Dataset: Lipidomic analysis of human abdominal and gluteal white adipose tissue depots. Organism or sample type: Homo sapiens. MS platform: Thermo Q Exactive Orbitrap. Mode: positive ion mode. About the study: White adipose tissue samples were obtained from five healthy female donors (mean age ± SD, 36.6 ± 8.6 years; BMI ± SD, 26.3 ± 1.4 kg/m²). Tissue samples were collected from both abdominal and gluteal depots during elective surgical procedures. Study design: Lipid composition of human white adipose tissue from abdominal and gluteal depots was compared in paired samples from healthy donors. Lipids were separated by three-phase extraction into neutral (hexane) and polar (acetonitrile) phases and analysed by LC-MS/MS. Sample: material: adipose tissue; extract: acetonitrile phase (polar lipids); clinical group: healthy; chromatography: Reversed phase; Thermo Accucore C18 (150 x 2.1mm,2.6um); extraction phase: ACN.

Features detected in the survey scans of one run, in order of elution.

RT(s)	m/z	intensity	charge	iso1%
1105	906.7765	5.9e4	-	-
1105	541.4519	5.3e4	-	-
1105	319.2252	5.1e4	-	-
1105	427.2464	5.1e4	-	-
1105	446.3488	4.7e4	-	-
1105	724.9679	4.3e4	-	-
1107	637.4694	6.3e4	-	-
1107	479.1076	5.8e4	-	-
1107	572.8480	5.5e4	-	-
1107	371.8856	5.0e4	-	-
1107	837.7379	4.8e4	-	-
1107	687.2037	4.6e4	-	-
1107	261.0776	4.3e4	-	-
1107	356.9105	3.9e4	-	-
1110	341.2330	6.1e4	-	-
1110	328.2569	5.0e4	-	-
1110	300.2176	4.9e4	-	-
1110	409.2726	4.5e4	-	-
1115	849.6961	5.3e5	1	59
1115	845.7443	3.8e5	1	43
1115	865.6698	1.1e5	-	-
1118	766.6935	4.3e5	1	54
1118	771.6489	3.5e5	1	50
1118	839.6539	1.5e5	1	60
1118	411.1200	8.5e4	-	-
1118	920.7738	7.7e4	-	-
1118	478.1795	5.7e4	-	-
1118	372.0668	4.3e4	-	-
1121	922.7724	7.1e4	-	-
1123	797.6648	4.6e5	1	52
1123	813.6401	8.1e4	-	-
1123	866.6739	6.7e4	-	-
1123	821.7412	5.9e4	-	-
1126	875.7120	4.7e5	1	60
1126	740.6778	2.5e5	1	46
1126	745.6330	2.0e5	1	52
1126	445.6374	7.1e4	-	-
1126	356.3893	5.6e4	-	-
1129	891.6856	1.2e5	1	54
1129	470.3337	5.8e4	-	-
1129	724.9675	5.4e4	-	-
1129	752.7920	4.4e4	-	-
1131	453.1670	5.7e4	-	-
1134	901.7274	4.7e5	1	65
1134	578.0411	7.9e4	-	-
1134	561.1109	6.5e4	-	-
1134	271.1895	5.0e4	-	-
1134	457.2750	4.9e4	-	-
1134	282.2798	4.7e4	-	-
1137	917.7012	1.4e5	1	63
1137	337.2166	4.4e4	-	-
1139	507.1393	8.6e4	-	-
1139	516.3917	6.6e4	-	-
1139	894.7552	6.2e4	-	-
1139	255.9784	4.7e4	-	-
1139	251.1643	4.6e4	-	-
1142	754.6930	1.4e5	-	-
1142	294.2412	4.8e4	-	-
1142	281.2117	4.5e4	-	-
1145	578.3751	7.8e4	-	-
1145	760.6521	6.7e4	-	-
1145	306.2433	6.0e4	-	-
1145	906.7768	5.6e4	-	-
1145	476.3079	5.0e4	-	-
1145	659.4849	4.9e4	-	-
1145	307.1905	4.8e4	-	-
1145	481.2853	4.7e4	-	-
1147	780.7091	2.6e5	-	-
1147	425.1355	1.5e5	-	-
1147	862.7512	6.3e4	-	-
1147	365.2783	5.4e4	-	-
1150	1142.3708	2.8e5	1	114
1150	532.8829	5.6e4	-	-
1150	408.2310	5.4e4	-	-
1152	837.6952	1.0e5	1	55
1152	833.7442	7.2e4	-	-
1152	788.6736	5.3e4	-	-
1155	359.2051	4.8e4	-	-
1158	858.7569	8.3e4	-	-
1158	878.7460	6.8e4	-	-
1158	372.1669	5.8e4	-	-
1158	396.9076	5.3e4	-	-
1158	280.2357	4.8e4	-	-
1158	659.5158	4.6e4	-	-
1160	832.7405	1.3e5	-	-
1160	759.6487	1.3e5	-	-
1160	755.6966	8.4e4	-	-
1160	863.7115	5.3e4	-	-
1163	785.6645	2.3e5	1	59
1163	781.7122	1.4e5	-	-
1163	483.3424	5.2e4	-	-
1163	688.5224	5.1e4	-	-
1166	922.7884	1.9e5	1	61
1166	927.7433	1.6e5	1	64
1166	415.1068	5.6e4	-	-
1166	270.3162	5.0e4	-	-
1168	806.7250	2.5e5	1	58
1168	811.6807	2.2e5	1	57
1171	903.7265	6.3e4	-	-
1171	282.2798	5.1e4	-	-
1171	402.8254	5.0e4	-	-
1174	319.2252	5.0e4	-	-
1174	833.2427	4.8e4	-	-
1176	701.2561	6.1e4	-	-
1176	269.1753	5.4e4	-	-
1179	841.6690	2.7e5	1	61
1179	575.8486	5.9e4	-	-
1179	929.7451	5.7e4	-	-
1179	613.5610	5.5e4	-	-
1179	845.8014	5.1e4	-	-
1182	875.7850	1.8e5	-	-
1182	683.6019	1.4e5	1	50
1182	721.5545	1.2e5	-	-
1182	446.8890	1.2e5	-	-
1182	483.9822	5.7e4	-	-
1182	407.2829	5.5e4	-	-
1182	263.1647	4.6e4	-	-
1184	867.6848	4.8e5	1	70
1184	919.7166	4.6e5	1	61
1184	815.6549	1.5e5	1	57
1184	926.8190	1.5e5	1	71
1184	728.6601	9.2e4	-	-
1184	816.5701	6.2e4	-	-
1184	665.4619	6.0e4	-	-
1187	445.6372	6.0e4	-	-
1187	575.1264	5.3e4	-	-
1187	392.2655	4.4e4	-	-
1190	333.3351	5.4e4	-	-
1192	893.7007	4.5e5	1	62
1192	787.8430	9.7e4	-	-
1192	417.3019	6.4e4	-	-
1192	894.8113	6.3e4	-	-
1192	356.2893	5.0e4	-	-
1195	768.7091	5.0e5	1	50
1195	773.6643	4.1e5	1	47
1195	488.9569	5.6e4	-	-
1195	601.4726	5.4e4	-	-
1200	615.5804	5.4e4	-	-
1200	337.2165	5.1e4	-	-
1200	726.6246	4.9e4	-	-
1203	461.3283	7.8e4	-	-
1206	922.7882	2.5e5	1	67
1206	927.7429	2.3e5	1	66
1206	837.7385	6.4e4	-	-
1206	670.5633	6.3e4	-	-
1206	906.7754	6.1e4	-	-
1206	396.9076	5.6e4	-	-
1206	457.2755	5.3e4	-	-
1208	834.7562	3.5e5	1	58
1208	839.7117	2.9e5	-	-
1208	886.7896	1.5e5	1	62
1208	891.7425	1.2e5	-	-
1208	255.1960	6.0e4	-	-
1208	479.1074	5.4e4	-	-
1208	841.7208	5.4e4	-	-
1208	687.2031	5.1e4	-	-
1208	356.3893	5.0e4	-	-
1208	415.1066	4.8e4	-	-
1211	255.9787	5.0e4	-	-
1214	269.1753	5.9e4	-	-
1216	860.7721	3.2e5	1	53
1216	865.7272	2.7e5	1	59
1219	737.5562	4.3e5	1	46
1219	813.6957	3.4e5	-	-
1219	732.6009	2.0e5	1	49
1219	390.3226	5.3e4	-	-
1219	445.6371	5.2e4	-	-
1219	582.8638	4.8e4	-	-
1219	270.3161	4.4e4	-	-
1222	427.2463	6.4e4	-	-
1222	408.9193	5.7e4	-	-
1222	298.2462	5.4e4	-	-
1222	406.9535	4.7e4	-	-
1224	924.8036	2.7e5	1	76
1224	929.7589	2.7e5	1	64
1224	840.7160	1.9e5	-	-
1224	470.3335	5.8e4	-	-
1224	421.8897	5.3e4	-	-
1224	362.2907	4.8e4	-	-
1227	372.0667	5.6e4	-	-
1227	432.9194	5.6e4	-	-
1230	782.7245	3.4e5	1	51
1230	787.6792	3.3e5	1	49
1230	903.7432	2.8e5	-	-
1230	899.7918	2.0e5	-	-
1230	439.1514	1.2e5	-	-
1230	483.6476	6.4e4	-	-
1232	808.7402	4.2e5	1	56
1232	814.6991	1.9e5	-	-
1232	514.8769	8.5e4	-	-
1232	829.6699	5.8e4	-	-
1232	635.8808	5.5e4	-	-
1232	575.8488	5.3e4	-	-
1238	566.5715	6.7e4	-	-
1238	657.5870	4.9e4	-	-
1238	575.1263	4.8e4	-	-
1240	928.8337	3.8e5	1	57
1240	261.0775	5.5e4	-	-
1243	271.1895	6.2e4	-	-
1243	818.7825	6.1e4	-	-
